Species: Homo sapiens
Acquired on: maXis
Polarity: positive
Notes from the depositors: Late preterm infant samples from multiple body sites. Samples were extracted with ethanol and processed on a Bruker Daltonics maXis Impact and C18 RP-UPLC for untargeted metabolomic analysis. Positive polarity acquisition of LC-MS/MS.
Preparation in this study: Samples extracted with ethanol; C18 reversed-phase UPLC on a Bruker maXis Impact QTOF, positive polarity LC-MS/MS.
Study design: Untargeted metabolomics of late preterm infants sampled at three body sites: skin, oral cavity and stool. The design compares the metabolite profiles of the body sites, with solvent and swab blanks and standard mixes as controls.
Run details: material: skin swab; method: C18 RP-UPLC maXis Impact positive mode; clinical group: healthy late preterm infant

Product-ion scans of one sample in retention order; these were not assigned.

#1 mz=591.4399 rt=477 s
* 411.372 / 100
* 412.376 / 31
* 413.379 / 5
* 429.385 / 4
* 589.440 / 35
* 591.444 / 3

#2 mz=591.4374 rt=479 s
* 393.356 / 2
* 411.371 / 100
* 412.374 / 35
* 413.383 / 5
* 429.382 / 4
* 589.443 / 47
* 591.444 / 5

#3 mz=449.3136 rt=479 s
* 447.313 / 15
* 449.313 / 100

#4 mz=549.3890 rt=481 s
* 233.081 / 2
* 337.113 / 9
* 421.229 / 2
* 546.417 / 23
* 547.375 / 20
* 549.388 / 100

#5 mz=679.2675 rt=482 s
* 337.111 / 49
* 338.116 / 9
* 365.145 / 100
* 366.147 / 25
* 367.146 / 3
* 677.494 / 53

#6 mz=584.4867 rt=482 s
* 89.063 / 47
* 121.103 / 21
* 133.089 / 100
* 177.115 / 40
* 337.108 / 18
* 395.211 / 41
* 483.378 / 20
* 484.389 / 20
* 558.019 / 18
* 567.438 / 21
* 581.317 / 18
* 581.356 / 20

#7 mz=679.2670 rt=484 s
* 337.112 / 50
* 338.116 / 11
* 365.144 / 100
* 366.147 / 24
* 367.147 / 3
* 677.496 / 31

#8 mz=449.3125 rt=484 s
* 447.247 / 4
* 447.315 / 8
* 449.313 / 100

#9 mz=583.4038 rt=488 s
* 89.061 / 2
* 97.105 / 4
* 153.095 / 2
* 267.163 / 4
* 483.387 / 5
* 580.370 / 4
* 581.342 / 3
* 581.393 / 4
* 583.404 / 100

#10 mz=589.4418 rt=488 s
* 365.147 / 2
* 411.370 / 22
* 412.371 / 6
* 587.412 / 3
* 589.441 / 100

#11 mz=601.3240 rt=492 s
* 159.022 / 1
* 177.032 / 3
* 179.072 / 12
* 180.076 / 1
* 197.083 / 1
* 213.033 / 1
* 215.050 / 1
* 241.027 / 1
* 259.039 / 14
* 260.044 / 2
* 315.104 / 42
* 316.106 / 5
* 333.116 / 1
* 365.145 / 1
* 369.116 / 2
* 371.132 / 2
* 397.111 / 1
* 415.119 / 1
* 425.174 / 1
* 427.195 / 3
* 443.192 / 4
* 445.205 / 1
* 471.187 / 10
* 472.191 / 3
* 489.198 / 2
* 499.253 / 13
* 500.259 / 3
* 501.267 / 5
* 502.272 / 1
* 527.250 / 19
* 528.251 / 6
* 545.260 / 19
* 546.263 / 6
* 547.267 / 1
* 599.433 / 1
* 601.324 / 100

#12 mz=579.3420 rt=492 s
* 145.007 / 3
* 152.997 / 8
* 162.982 / 5
* 180.993 / 50
* 181.995 / 2
* 191.014 / 2
* 199.003 / 9
* 216.995 / 8
* 219.010 / 8
* 235.005 / 35
* 236.007 / 3
* 237.057 / 9
* 244.990 / 21
* 263.000 / 100
* 264.003 / 10
* 275.075 / 4
* 281.012 / 3
* 291.068 / 3
* 293.120 / 4
* 319.065 / 17
* 337.078 / 3
* 375.126 / 7
* 393.137 / 5
* 449.203 / 8

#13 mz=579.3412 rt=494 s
* 145.008 / 2
* 152.997 / 8
* 162.983 / 8
* 180.993 / 46
* 181.997 / 2
* 191.012 / 3
* 199.003 / 9
* 207.008 / 3
* 216.993 / 8
* 219.008 / 8
* 235.004 / 35
* 236.005 / 2
* 237.056 / 8
* 244.989 / 19
* 263.000 / 100
* 264.005 / 8
* 275.072 / 4
* 281.012 / 5
* 291.068 / 5
* 293.121 / 3
* 319.064 / 15
* 320.068 / 2
* 337.074 / 3
* 375.126 / 5
* 393.140 / 6
* 449.204 / 7

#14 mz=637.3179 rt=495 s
* 147.120 / 4
* 239.056 / 4
* 325.205 / 6
* 337.030 / 23
* 337.112 / 7
* 393.094 / 34
* 394.095 / 5
* 469.125 / 7
* 525.191 / 26
* 526.197 / 9
* 527.191 / 3
* 559.437 / 2
* 581.255 / 100
* 582.189 / 2
* 582.258 / 34
* 583.260 / 6
* 635.451 / 3
* 637.318 / 38

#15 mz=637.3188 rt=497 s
* 147.119 / 7
* 239.053 / 5
* 295.117 / 3
* 325.208 / 10
* 337.031 / 33
* 337.113 / 4
* 338.032 / 3
* 393.095 / 38
* 394.100 / 6
* 449.157 / 3
* 469.130 / 7
* 525.193 / 40
* 526.197 / 11
* 581.255 / 100
* 582.260 / 29
* 583.260 / 6
* 634.447 / 3
* 635.466 / 3
* 637.319 / 43

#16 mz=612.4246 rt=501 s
* 117.094 / 2
* 283.269 / 3
* 315.096 / 2
* 317.177 / 4
* 389.261 / 2
* 447.303 / 3
* 561.255 / 2
* 609.350 / 3
* 609.417 / 7
* 609.924 / 2
* 610.432 / 2
* 612.426 / 100

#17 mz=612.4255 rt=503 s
* 269.140 / 4
* 315.105 / 5
* 317.181 / 3
* 337.108 / 2
* 389.185 / 2
* 487.186 / 2
* 561.259 / 2
* 609.346 / 4
* 609.401 / 3
* 610.420 / 4
* 612.426 / 100

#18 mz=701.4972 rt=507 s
* 337.104 / 1
* 365.150 / 3
* 699.423 / 2
* 699.461 / 3
* 701.494 / 100

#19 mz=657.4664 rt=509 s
* 337.108 / 2
* 338.109 / 3
* 654.451 / 2
* 655.458 / 2
* 657.466 / 100

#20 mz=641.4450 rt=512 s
* 325.204 / 13
* 326.204 / 3
* 337.106 / 9
* 338.112 / 2
* 505.344 / 2
* 638.412 / 2
* 639.393 / 3
* 639.431 / 3
* 639.469 / 4
* 641.445 / 100

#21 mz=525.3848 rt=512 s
* 313.286 / 5
* 522.604 / 9
* 523.369 / 24
* 523.615 / 5
* 525.385 / 100

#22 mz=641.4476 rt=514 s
* 117.092 / 1
* 325.204 / 9
* 326.207 / 1
* 337.110 / 6
* 338.114 / 2
* 505.334 / 1
* 563.387 / 2
* 639.414 / 2
* 641.445 / 100

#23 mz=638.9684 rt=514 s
* 117.093 / 22
* 186.127 / 16
* 283.269 / 17
* 309.288 / 37
* 325.204 / 100
* 337.109 / 55
* 635.413 / 31
* 635.475 / 18
* 636.440 / 21
* 637.443 / 17

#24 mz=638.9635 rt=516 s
* 305.158 / 19
* 325.202 / 100
* 337.109 / 51
* 447.302 / 27
* 505.353 / 22
* 635.477 / 23
* 636.423 / 22
* 637.443 / 20

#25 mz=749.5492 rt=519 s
* 337.113 / 8
* 746.518 / 4
* 746.565 / 3
* 747.516 / 5
* 749.552 / 100

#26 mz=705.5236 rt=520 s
* 175.135 / 3
* 337.108 / 3
* 365.090 / 2
* 365.142 / 46
* 366.143 / 6
* 703.457 / 2
* 703.497 / 5
* 705.523 / 100

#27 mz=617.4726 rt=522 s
* 125.994 / 2
* 175.139 / 1
* 186.965 / 1
* 245.942 / 1
* 248.982 / 1
* 269.943 / 2
* 274.926 / 1
* 289.947 / 3
* 290.009 / 2
* 291.942 / 2
* 292.929 / 1
* 309.958 / 2
* 311.952 / 2
* 317.178 / 5
* 331.958 / 4
* 351.970 / 4
* 353.958 / 1
* 354.945 / 1
* 373.969 / 2
* 391.983 / 1
* 393.977 / 9
* 395.971 / 2
* 413.983 / 5
* 414.983 / 1
* 415.979 / 5
* 455.993 / 7
* 457.987 / 2
* 476.001 / 10
* 477.996 / 15
* 478.982 / 1
* 540.014 / 39
* 541.011 / 2
* 558.024 / 16
* 602.045 / 1
* 615.437 / 4
* 617.469 / 100

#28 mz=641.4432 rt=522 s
* 325.207 / 29
* 326.211 / 8
* 337.112 / 15
* 639.433 / 11
* 641.448 / 100

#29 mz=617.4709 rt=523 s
* 115.079 / 1
* 269.942 / 2
* 270.003 / 1
* 289.943 / 2
* 290.933 / 2
* 291.940 / 3
* 309.950 / 1
* 311.953 / 1
* 317.178 / 3
* 319.185 / 2
* 329.964 / 2
* 331.955 / 6
* 333.953 / 1
* 337.109 / 2
* 351.962 / 4
* 353.961 / 1
* 391.976 / 1
* 393.975 / 12
* 395.976 / 3
* 413.985 / 8
* 415.982 / 6
* 455.991 / 10
* 457.987 / 3
* 476.003 / 13
* 477.904 / 1
* 477.998 / 14
* 478.982 / 2
* 520.005 / 1
* 540.015 / 49
* 541.009 / 2
* 558.025 / 21
* 602.033 / 1
* 615.442 / 5
* 617.470 / 100

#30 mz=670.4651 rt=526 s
* 325.207 / 2
* 365.143 / 3
* 505.343 / 1
* 667.420 / 6
* 667.519 / 4
* 668.409 / 2
* 668.522 / 2
* 670.464 / 100

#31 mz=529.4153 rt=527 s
* 527.344 / 3
* 527.395 / 2
* 529.416 / 100

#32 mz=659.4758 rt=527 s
* 99.084 / 36
* 115.075 / 22
* 117.093 / 88
* 157.101 / 23
* 157.123 / 43
* 175.136 / 74
* 186.126 / 34
* 233.178 / 75
* 313.200 / 63
* 331.215 / 59
* 371.249 / 23
* 389.258 / 100
* 390.265 / 22
* 447.302 / 59
* 448.307 / 39
* 487.326 / 22
* 505.338 / 88
* 545.371 / 24
* 561.367 / 24
* 563.384 / 77
* 564.388 / 24
* 603.422 / 21
* 621.430 / 61
* 622.436 / 23
* 657.446 / 35
* 657.498 / 77
* 659.475 / 40

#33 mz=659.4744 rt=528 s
* 59.053 / 18
* 117.092 / 100
* 157.108 / 23
* 175.136 / 82
* 186.125 / 25
* 233.178 / 38
* 255.167 / 22
* 305.161 / 21
* 313.205 / 69
* 331.214 / 57
* 365.140 / 20
* 371.246 / 41
* 389.262 / 86
* 390.261 / 22
* 429.293 / 20
* 447.299 / 89
* 448.303 / 27
* 505.343 / 63
* 506.348 / 33
* 545.371 / 20
* 561.366 / 18
* 563.383 / 58
* 564.394 / 22
* 619.416 / 17
* 621.428 / 87
* 622.424 / 20
* 657.371 / 20
* 657.492 / 46
* 659.466 / 50

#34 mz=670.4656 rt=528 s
* 117.093 / 1
* 175.132 / 1
* 325.201 / 1
* 365.147 / 2
* 407.203 / 1
* 617.316 / 1
* 667.415 / 2
* 667.517 / 2
* 668.424 / 2
* 670.466 / 100

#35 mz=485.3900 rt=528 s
* 163.080 / 2
* 485.388 / 100

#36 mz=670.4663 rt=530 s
* 117.094 / 1
* 389.238 / 1
* 407.208 / 4
* 447.300 / 1
* 667.421 / 4
* 667.508 / 2
* 668.415 / 1
* 668.468 / 1
* 668.507 / 1
* 670.465 / 100

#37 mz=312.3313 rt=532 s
* 88.078 / 12
* 105.034 / 18
* 149.061 / 54
* 310.315 / 3
* 312.330 / 100

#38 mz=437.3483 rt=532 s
* 135.082 / 1
* 135.118 / 1
* 173.135 / 1
* 175.151 / 1
* 213.132 / 2
* 215.146 / 1
* 287.237 / 1
* 419.338 / 3
* 420.339 / 1
* 437.348 / 100

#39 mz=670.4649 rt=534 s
* 117.093 / 3
* 325.208 / 5
* 365.142 / 6
* 389.255 / 3
* 667.406 / 7
* 667.476 / 4
* 668.384 / 3
* 668.418 / 5
* 670.465 / 100

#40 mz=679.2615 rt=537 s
* 87.046 / 2
* 117.094 / 2
* 175.133 / 2
* 337.108 / 42
* 338.112 / 8
* 365.140 / 100
* 366.143 / 23
* 677.421 / 2
* 677.473 / 3
